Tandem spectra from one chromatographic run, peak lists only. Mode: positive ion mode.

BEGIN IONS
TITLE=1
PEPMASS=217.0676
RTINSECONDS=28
98.9751 27
99.0465 7
100.9899 26
108.0414 14
110.9750 10
112.9896 6
113.0082 6
115.0236 10
115.0417 8
119.0003 12
126.0249 8
131.0011 26
133.0338 15
141.0379 7
143.0013 11
143.0368 92
144.0403 8
144.9927 10
146.9956 7
147.0493 5
149.0111 12
157.0166 16
158.0240 26
159.0498 5
160.0513 6
161.0475 100
162.0511 10
163.0063 6
165.0057 7
173.0651 5
175.0280 8
177.0059 9
179.0576 31
191.0215 6
191.0757 7
217.0677 89
END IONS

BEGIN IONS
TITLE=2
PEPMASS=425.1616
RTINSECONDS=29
98.9751 8
110.9743 3
112.9902 2
113.0339 1
115.0232 1
131.0011 4
136.0609 1
143.0183 4
145.0159 1
155.0191 1
191.0217 1
203.0522 3
216.0663 2
217.0677 39
218.0700 3
231.0835 42
232.0871 3
233.0625 100
234.0661 5
235.0666 1
245.0628 11
246.0659 1
247.0784 3
251.0424 1
263.0606 1
279.0372 2
331.0455 1
333.0085 1
335.0811 1
385.1015 2
386.1032 1
END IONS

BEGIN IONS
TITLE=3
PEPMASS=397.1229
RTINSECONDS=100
136.0620 8
146.0451 7
151.0384 14
153.0529 4
161.0446 5
162.0765 40
167.0349 5
179.0332 75
180.0369 11
181.0511 5
188.0565 29
195.0278 6
195.0516 5
196.0600 6
200.0922 4
206.0661 14
208.0597 8
220.0597 5
222.0753 100
223.0796 12
224.0791 4
234.0755 46
235.0777 6
236.0786 4
250.0705 46
251.0751 4
261.1441 5
266.0882 94
267.0910 9
280.0811 76
281.0845 11
296.2922 7
305.1118 4
308.0757 21
335.0847 5
347.0737 5
END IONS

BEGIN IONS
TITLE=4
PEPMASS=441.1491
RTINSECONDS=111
122.0814 2
126.0919 4
151.0384 16
153.0542 41
167.0332 8
179.0330 31
180.0414 6
180.0647 2
181.0487 8
192.0647 3
193.0509 3
194.0439 4
195.0280 2
196.0359 2
196.0597 10
208.0600 11
209.0643 3
234.0760 28
235.0796 5
238.0717 2
248.0554 3
252.0863 72
253.0898 8
262.0704 7
273.0783 2
278.0627 2
280.0809 100
280.1166 3
281.0837 15
282.0856 2
282.1316 7
288.0598 2
314.0870 2
375.0719 2
392.1550 2
441.1494 4
END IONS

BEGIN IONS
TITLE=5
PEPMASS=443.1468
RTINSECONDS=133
151.0385 4
160.0755 1
162.0551 1
164.0688 1
179.0331 18
180.0386 3
181.0481 1
194.0441 1
195.0285 1
196.0598 5
206.0808 3
208.0597 7
222.0758 9
224.0536 1
234.0755 100
235.0792 13
236.0813 2
250.1064 7
252.0858 3
262.0711 2
277.1160 1
278.0665 3
278.1024 5
279.1059 1
280.0812 3
312.0710 6
326.0684 20
327.0717 3
333.1431 4
359.1054 1
372.0135 1
377.1148 3
379.1491 39
380.1525 6
381.1538 1
397.1410 2
END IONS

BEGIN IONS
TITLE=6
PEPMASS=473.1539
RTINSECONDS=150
116.0703 3
151.0384 7
153.0533 6
163.0743 7
167.0338 4
179.0340 16
181.0491 5
194.0456 3
195.0294 7
196.0600 14
208.0591 6
234.0756 100
235.0780 8
238.0698 6
262.0691 5
266.0652 4
280.0808 98
281.0846 13
308.0760 36
309.0769 4
312.0699 4
324.0717 4
328.0802 3
337.1033 4
338.0884 3
342.0972 4
359.1136 4
395.0614 10
410.0845 8
438.0797 15
439.0849 5
444.0916 4
469.1996 4
470.1065 9
471.1096 4
473.1532 4
END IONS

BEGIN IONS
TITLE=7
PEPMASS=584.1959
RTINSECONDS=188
151.0380 8
167.0336 10
179.0331 20
181.0482 17
195.0277 38
210.0751 22
211.0595 13
225.0393 24
236.0551 15
271.0589 18
273.0737 8
278.0648 9
285.0750 8
289.0697 14
299.0541 19
301.0687 10
311.0560 9
317.0648 32
327.0487 23
329.0640 9
341.0643 12
343.0797 10
345.0588 16
355.0434 20
357.0595 29
359.0758 16
373.0545 100
374.0574 17
375.0699 17
389.0858 11
400.1017 82
401.1052 14
405.0812 21
535.0872 17
551.0803 12
553.0942 19
END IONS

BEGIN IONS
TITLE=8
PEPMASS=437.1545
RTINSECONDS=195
102.0543 16
141.0549 17
151.0391 49
151.0740 19
163.0751 18
173.0594 22
179.0337 69
194.0440 63
195.0286 44
196.0598 17
213.0539 20
225.0378 27
248.0918 26
262.1065 49
264.1235 18
287.0539 21
289.0686 22
297.0381 19
298.1064 100
303.1206 28
315.0482 26
317.0649 20
324.0706 46
326.1013 16
343.0437 31
357.0604 16
362.1536 24
371.0396 39
373.0537 26
375.0690 31
380.1644 81
389.0485 19
403.0658 41
405.0815 20
435.0914 27
437.1557 87
END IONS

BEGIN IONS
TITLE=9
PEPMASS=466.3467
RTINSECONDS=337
95.0844 7
97.0284 2
97.0999 5
105.0703 2
107.0856 2
109.1026 2
111.0809 2
111.1161 4
123.0812 3
135.1168 2
145.0484 5
151.0745 26
152.0770 2
163.0595 6
195.1724 2
203.0300 2
233.2271 6
234.2276 2
241.2508 2
245.0449 3
251.2362 24
252.2394 7
269.2468 62
270.2500 10
280.2623 3
287.2579 5
298.2722 6
316.2831 100
317.2874 21
318.2921 3
385.1174 2
408.1954 2
409.1129 2
430.1561 2
462.2728 2
466.3528 14
END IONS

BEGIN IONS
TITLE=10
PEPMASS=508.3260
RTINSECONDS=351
121.1010 1
151.0383 6
153.0530 2
158.9637 2
162.0527 2
166.0503 2
179.0336 20
180.0373 3
181.0493 3
190.0478 1
193.0370 1
194.0203 2
194.0444 16
195.0282 2
196.0596 7
206.0463 1
208.0598 21
209.0428 5
209.0610 3
222.0774 1
234.0747 1
236.0548 6
238.0715 5
246.0732 1
250.0718 2
428.2769 2
440.2761 2
456.2712 3
458.2872 4
474.2854 1
475.2848 1
476.2979 6
477.2982 2
505.2791 2
506.3095 31
508.3254 100
END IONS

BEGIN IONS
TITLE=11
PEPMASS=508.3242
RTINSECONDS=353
95.0481 2
107.0855 2
121.1008 2
151.0384 5
158.9615 2
163.0377 1
166.0493 2
179.0334 23
180.0366 4
194.0194 2
194.0441 21
195.0288 3
195.0484 2
196.0606 6
207.0541 2
208.0602 21
209.0436 3
209.0624 2
220.0615 1
222.0758 2
236.0560 6
238.0705 5
250.0681 2
264.2658 2
381.1675 2
456.2715 2
458.2910 3
459.2878 2
474.2831 2
475.2871 1
476.2968 4
486.3197 2
486.3947 2
490.3139 2
506.3084 40
508.3245 100
END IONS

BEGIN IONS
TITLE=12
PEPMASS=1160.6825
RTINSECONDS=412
128.0704 2
394.2945 3
396.3098 4
397.3123 1
404.2761 2
418.2913 6
434.2571 1
440.2741 2
556.3466 2
558.3616 2
578.3285 5
580.3438 100
581.3473 27
582.3502 5
583.3539 1
596.3123 7
597.3148 9
598.3174 3
600.3070 1
602.3257 74
603.3291 25
604.3317 6
608.3386 40
609.3418 9
610.3536 8
1154.6682 2
END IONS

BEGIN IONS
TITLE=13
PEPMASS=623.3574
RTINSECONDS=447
269.9370 2
289.9425 2
311.9466 2
331.9528 3
393.9696 3
418.2916 11
419.2944 3
455.9853 2
475.9933 2
540.0041 3
604.3429 3
620.3759 3
623.3574 100
END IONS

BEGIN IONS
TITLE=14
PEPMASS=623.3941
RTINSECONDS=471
125.9907 5
204.9731 2
245.9367 3
269.9356 5
274.9315 4
285.9519 2
287.9473 3
288.9289 2
289.9425 7
290.0053 2
290.9261 5
291.9386 2
309.9507 3
311.9465 4
329.9569 4
331.9522 11
333.9484 2
349.9633 2
351.9589 4
352.9421 3
373.9622 3
393.9689 7
395.9640 2
411.9789 2
413.9749 5
415.9702 2
455.9847 6
460.3379 12
461.3410 3
475.9922 5
477.9874 4
540.0039 7
558.0153 3
604.3810 2
620.3389 3
623.3936 100
END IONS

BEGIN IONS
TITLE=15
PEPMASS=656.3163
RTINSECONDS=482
95.0849 8
107.0854 3
109.1004 2
119.0840 2
121.1005 3
133.0846 3
135.1175 2
178.0511 1
179.0333 10
184.8876 1
220.0598 6
221.0658 1
222.0756 62
223.0788 6
238.0716 3
240.0868 2
337.2727 100
338.2759 21
339.2787 2
377.2648 4
392.0707 1
434.2579 2
458.3252 1
593.3143 4
594.3171 2
596.3091 3
597.3133 1
602.3281 2
607.2766 1
620.3738 2
636.2910 3
638.3026 1
652.4008 5
653.4053 2
654.3020 8
654.3606 1
END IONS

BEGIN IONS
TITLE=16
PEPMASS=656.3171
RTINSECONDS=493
151.0384 3
179.0330 14
180.0363 2
220.0596 4
222.0755 100
223.0790 12
224.0796 1
240.0865 13
241.0896 2
337.2729 19
338.2762 4
638.3071 1
654.3007 2
656.3167 1
END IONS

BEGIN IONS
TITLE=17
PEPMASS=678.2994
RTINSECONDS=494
95.0845 1
107.0853 2
109.1005 2
122.0804 1
151.0383 1
176.9905 1
179.0332 8
201.0152 1
222.0757 52
223.0791 6
224.0816 1
242.0412 1
243.0475 1
244.0573 29
245.0609 2
262.0682 1
337.2731 1
342.0342 6
387.3633 1
439.2213 1
455.1732 1
457.2314 5
458.2347 1
459.2346 1
473.1852 1
607.3297 27
608.3333 9
609.3364 2
623.3239 1
625.3404 4
626.3443 1
659.4158 1
660.2885 1
675.3149 1
676.2818 3
678.2991 100
END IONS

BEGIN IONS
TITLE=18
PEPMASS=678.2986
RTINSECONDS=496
107.0850 1
122.0811 1
123.1158 1
151.0395 1
179.0335 7
180.0368 1
195.0018 1
201.0155 1
222.0757 49
223.0790 6
224.0805 1
242.0422 1
244.0576 27
245.0614 2
310.0532 1
324.0217 1
337.2717 1
342.0333 4
343.0351 1
439.2196 1
455.1751 1
457.2316 3
458.2359 1
607.3300 20
608.3337 5
609.3363 1
625.3413 2
626.3430 1
660.2858 1
674.3716 1
675.3118 1
675.3754 1
676.2838 2
678.2989 100
END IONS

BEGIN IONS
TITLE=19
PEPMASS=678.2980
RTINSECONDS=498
95.0842 1
107.0853 1
109.0999 1
120.9650 1
120.9869 1
123.1161 1
151.0386 1
179.0333 7
222.0755 51
223.0787 6
224.0552 1
224.0804 1
242.0431 1
243.0492 1
244.0573 30
245.0612 2
262.0665 1
324.0240 1
337.2732 1
342.0344 4
439.2195 1
455.1727 1
457.2312 4
458.2367 1
481.1884 1
607.3298 22
608.3331 7
609.3364 2
625.3417 2
626.3425 1
636.2894 1
660.2893 1
675.3134 1
675.4586 1
676.2820 3
678.2991 100
END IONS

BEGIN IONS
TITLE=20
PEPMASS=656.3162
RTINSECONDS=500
151.0380 2
179.0331 11
180.0372 1
220.0598 3
222.0755 100
223.0787 13
240.0860 15
241.0898 2
337.2729 9
338.2765 2
END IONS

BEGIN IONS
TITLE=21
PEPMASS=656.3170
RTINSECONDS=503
151.0385 2
179.0333 11
180.0375 1
192.0648 1
220.0600 3
222.0754 100
223.0789 12
224.0802 1
240.0860 13
241.0891 2
337.2726 10
338.2762 2
END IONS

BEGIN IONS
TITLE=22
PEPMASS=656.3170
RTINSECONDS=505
151.0385 2
179.0338 12
180.0359 1
192.0651 1
220.0598 3
222.0754 100
223.0788 11
224.0815 1
240.0859 16
241.0888 2
337.2723 11
338.2767 2
654.3016 1
656.3181 1
END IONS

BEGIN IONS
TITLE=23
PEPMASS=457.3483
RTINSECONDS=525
95.0458 1
95.0848 1
120.9867 7
121.1006 1
133.0842 1
158.9632 2
175.0341 1
184.8872 2
191.0682 1
256.9612 1
272.0579 1
273.0285 2
274.0316 1
301.1345 1
317.9023 1
320.8624 1
363.3080 1
396.7715 1
413.1833 13
413.2644 4
414.1869 6
414.2703 2
415.1942 1
436.3682 1
453.2976 1
453.3173 1
454.2464 1
454.2894 5
454.3236 1
454.3497 1
454.4184 1
455.1872 2
455.2939 2
455.3330 1
455.4408 1
457.3479 100
END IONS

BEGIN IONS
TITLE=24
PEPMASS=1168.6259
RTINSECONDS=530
120.9867 11
348.1236 5
376.1562 4
390.1720 10
403.1756 4
421.1897 5
431.2105 11
432.2181 31
433.2215 9
446.1961 7
447.2029 8
448.2120 13
449.2205 53
450.2280 100
451.2303 17
452.2306 6
461.1848 5
463.1997 8
465.2311 5
467.2296 22
468.2361 14
491.2293 11
492.2344 7
533.2440 7
580.3446 4
602.3233 8
611.2726 32
612.2773 12
776.5611 6
844.5231 32
845.5265 20
846.5288 9
1006.5765 12
1007.5771 10
1166.6196 7
1168.6276 80
END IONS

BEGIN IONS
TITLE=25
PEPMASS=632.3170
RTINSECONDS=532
109.0996 1
120.9864 3
128.0702 1
136.0753 1
151.0388 2
158.9630 2
164.0699 2
177.1120 1
178.0493 1
179.0336 15
180.0367 2
192.0643 3
220.0595 6
221.0655 1
222.0757 100
223.0791 9
224.0804 2
240.0865 13
241.0877 2
313.2732 21
314.2764 6
424.3420 1
466.3867 2
468.3041 2
612.2911 2
614.3052 2
629.4725 9
630.3032 3
630.3568 7
630.4772 3
632.3156 1
END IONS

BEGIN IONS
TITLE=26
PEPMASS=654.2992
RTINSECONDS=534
95.0851 1
120.9859 4
147.1163 2
151.0377 1
179.0328 11
220.0606 2
222.0756 80
223.0785 7
224.0799 2
240.0853 5
244.0569 22
245.0605 3
313.2721 2
316.9822 2
324.0242 1
337.2730 5
342.0337 7
375.2536 2
415.2202 2
433.2296 4
434.2527 2
437.2006 2
525.1779 1
593.3139 3
596.3082 1
612.2894 1
636.2915 2
637.3017 4
638.3074 2
650.3882 1
650.4247 2
651.4232 2
651.5137 2
652.2837 6
652.4014 1
654.2990 100
END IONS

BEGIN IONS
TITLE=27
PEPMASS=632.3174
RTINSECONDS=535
151.0386 3
164.0706 1
179.0335 11
180.0376 1
192.0650 1
220.0597 4
221.0656 1
222.0755 100
223.0785 11
240.0858 15
241.0893 2
313.2731 13
314.2764 2
612.2895 1
629.4722 5
630.3024 2
630.3596 2
630.4761 2
632.3215 1
END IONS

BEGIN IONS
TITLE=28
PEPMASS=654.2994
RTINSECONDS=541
95.0849 2
120.9867 4
151.0389 1
166.0895 1
179.0332 10
184.8878 2
220.0584 3
222.0756 71
223.0792 8
240.0869 2
243.0484 1
244.0581 30
245.0606 4
286.9721 1
313.2730 3
337.2722 7
338.2764 1
339.2903 3
342.0343 5
375.2521 1
415.2217 1
433.2309 3
434.2355 1
434.2554 2
593.3141 2
596.3055 1
612.2928 1
636.2907 2
637.2985 1
638.3013 1
650.2655 1
650.4182 1
651.4271 2
651.5214 1
652.2856 7
654.2995 100
END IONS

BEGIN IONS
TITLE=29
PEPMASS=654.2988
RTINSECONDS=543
95.0848 2
120.9873 5
135.1164 1
151.0379 2
158.9636 1
179.0334 7
184.8883 4
194.0451 1
220.0594 5
222.0759 74
223.0796 7
240.0872 4
242.0432 2
242.0641 2
243.0481 2
244.0573 25
245.0616 3
286.9715 1
313.2703 2
316.9806 2
337.2737 8
339.2873 5
340.2920 1
342.0335 7
375.2535 2
433.2304 2
437.2037 2
612.2903 1
636.2941 2
637.2971 2
650.2695 1
650.4146 2
651.4234 2
651.5135 2
652.2850 7
654.2994 100
END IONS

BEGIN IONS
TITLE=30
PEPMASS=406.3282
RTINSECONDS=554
120.9868 1
129.9876 1
136.9612 1
158.9634 1
222.9119 1
250.1784 1
251.1823 1
339.1588 1
360.3227 59
361.3263 13
362.3276 1
406.3281 100
END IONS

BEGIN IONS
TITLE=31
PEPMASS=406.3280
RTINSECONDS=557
120.9873 1
129.9865 1
132.9899 1
158.9640 1
166.0593 1
222.9106 1
224.9076 1
266.1696 1
339.1597 1
360.3232 58
361.3260 12
390.1826 1
404.2806 1
406.3281 100
END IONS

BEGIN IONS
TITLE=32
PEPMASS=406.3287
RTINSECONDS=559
120.9863 2
129.9862 1
136.9610 1
158.9623 1
178.1190 1
184.8882 1
200.8599 1
222.9113 1
224.9072 1
236.1617 1
250.1759 1
339.1568 1
360.3224 56
361.3262 10
362.3271 1
390.1852 2
403.2438 1
403.2790 1
406.3280 100
END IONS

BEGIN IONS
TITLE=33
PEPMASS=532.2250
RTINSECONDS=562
95.0842 2
97.1007 2
103.0389 2
107.0843 1
107.9648 2
120.9867 32
128.9530 2
133.0855 2
133.1013 2
171.0620 2
177.1118 2
184.8893 3
226.9512 2
256.9626 11
282.8869 1
299.0605 2
319.2996 3
325.9815 2
336.3265 6
337.3298 1
350.8727 3
358.3068 100
359.3111 23
360.3214 24
361.3267 5
376.3178 7
377.3238 3
395.2357 1
404.3127 17
405.3177 2
528.3694 2
529.3704 20
529.4064 9
530.3732 7
530.4089 5
532.2242 45
END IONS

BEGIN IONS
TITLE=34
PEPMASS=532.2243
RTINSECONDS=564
109.1010 3
120.9867 56
121.1001 3
133.0859 4
135.0003 3
136.9614 2
158.9634 6
184.8888 5
185.8863 2
256.9613 19
257.9657 2
258.9647 3
278.0652 2
282.8897 2
311.2461 2
316.9818 2
324.9501 2
336.3248 3
350.8753 2
357.1439 4
358.3072 100
359.3103 21
360.3226 29
361.3263 5
372.8895 2
376.3184 3
404.3115 10
528.2285 2
528.3187 4
529.3106 3
529.3686 24
529.4062 9
530.3149 2
530.3738 11
530.4069 5
532.2245 39
END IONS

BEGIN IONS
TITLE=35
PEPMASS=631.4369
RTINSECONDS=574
103.0382 2
120.9869 6
133.0858 1
158.9637 2
164.0704 1
179.0321 1
184.8894 2
192.0652 1
209.1133 1
220.0612 1
222.0757 8
226.9494 1
240.0851 1
256.9600 1
286.9724 2
294.9406 1
313.2732 2
349.2339 1
357.1456 1
422.9457 1
468.3079 1
573.4324 24
574.4358 8
575.4371 1
610.4575 1
611.4636 1
615.4946 1
626.4865 1
627.4420 2
627.4867 3
628.2847 1
628.4496 1
628.4870 1
629.3952 1
629.4733 12
631.4374 100
END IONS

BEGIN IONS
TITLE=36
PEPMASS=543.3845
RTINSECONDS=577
107.9667 1
114.0553 1
120.9871 5
133.0849 1
136.9613 1
179.0328 1
184.8882 1
222.0769 3
222.9121 1
225.2568 1
250.0691 1
256.9630 1
286.9716 1
292.0815 3
324.9514 1
339.1584 1
358.8900 1
382.2910 2
383.2972 1
483.2699 1
485.3805 10
486.3832 3
487.3932 1
522.4059 1
526.3089 1
539.3152 1
539.3505 1
539.8059 1
540.3038 1
540.3555 2
540.4070 1
540.8536 1
541.1152 1
541.3276 1
541.4033 1
543.3851 100
END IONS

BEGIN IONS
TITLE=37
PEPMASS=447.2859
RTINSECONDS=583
95.0845 1
107.9667 3
109.1025 1
120.9874 6
135.0039 1
158.9639 5
174.9349 4
175.0343 3
175.9523 2
176.1141 1
177.0827 1
184.8883 2
190.8963 1
242.8442 1
242.9249 1
246.9336 1
256.9614 3
324.1552 3
324.9444 1
335.1663 1
369.2943 1
373.2362 1
392.2353 2
393.2386 3
394.2393 2
404.3147 1
443.2840 1
443.3346 6
444.1533 1
444.2676 1
444.3369 3
444.4513 1
445.2714 3
445.2967 2
445.3286 13
447.2860 100
END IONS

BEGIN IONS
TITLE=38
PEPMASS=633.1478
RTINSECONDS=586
97.1015 1
120.9868 5
133.0852 1
135.0016 1
142.9681 1
158.9630 2
179.0347 1
184.8877 2
222.0750 3
223.0639 1
226.9523 2
256.9632 1
266.9974 1
285.0089 1
286.9708 1
294.9373 1
313.2740 1
316.9801 1
353.2655 1
355.0707 1
356.0684 1
362.9284 1
371.1039 1
372.1015 1
373.0995 1
573.4391 1
615.4882 1
629.3661 1
629.4728 12
630.3592 4
630.4316 1
630.4745 5
631.3626 2
631.4379 5
631.4883 14
633.1486 100
END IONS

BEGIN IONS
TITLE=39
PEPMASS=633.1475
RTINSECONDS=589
120.9868 10
128.9522 1
129.9878 1
158.9627 4
177.1114 1
184.8886 3
222.0750 3
226.9514 5
286.9733 1
294.9375 3
295.9729 1
313.2767 1
316.9820 1
317.2067 1
324.9490 1
349.2333 2
362.9252 2
371.0968 1
372.1027 1
373.0982 1
426.2594 1
427.2066 1
430.9103 1
468.3056 1
469.3081 1
616.4989 1
629.2736 4
629.3849 1
629.4735 27
630.2771 1
630.3573 7
630.4740 15
631.3607 4
631.4374 7
631.4865 31
633.1484 100
END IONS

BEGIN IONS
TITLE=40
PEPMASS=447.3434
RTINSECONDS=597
106.9497 4
107.9675 3
115.0361 1
120.9862 8
128.0695 1
128.9537 2
129.9879 1
136.9624 1
138.9668 1
158.9630 3
174.9376 3
175.0324 1
184.8906 1
226.9507 2
242.9241 2
243.9424 1
256.9597 1
282.8871 1
310.8752 1
360.3199 1
369.2982 6
370.2983 3
392.2301 1
393.2334 1
410.2606 3
411.2457 1
443.1981 1
443.2243 1
443.3320 3
444.3020 1
444.3333 2
444.3645 1
445.2855 1
445.3205 1
445.3780 1
447.3434 100
END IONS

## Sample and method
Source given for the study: culture-fungus
MS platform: maXis
Medium: rice
Method: maXis QTOF LC-MS
Material: fungal culture extract on rice medium
Project: Deep Sea Marine Fungus VLC Fractions
MassIVE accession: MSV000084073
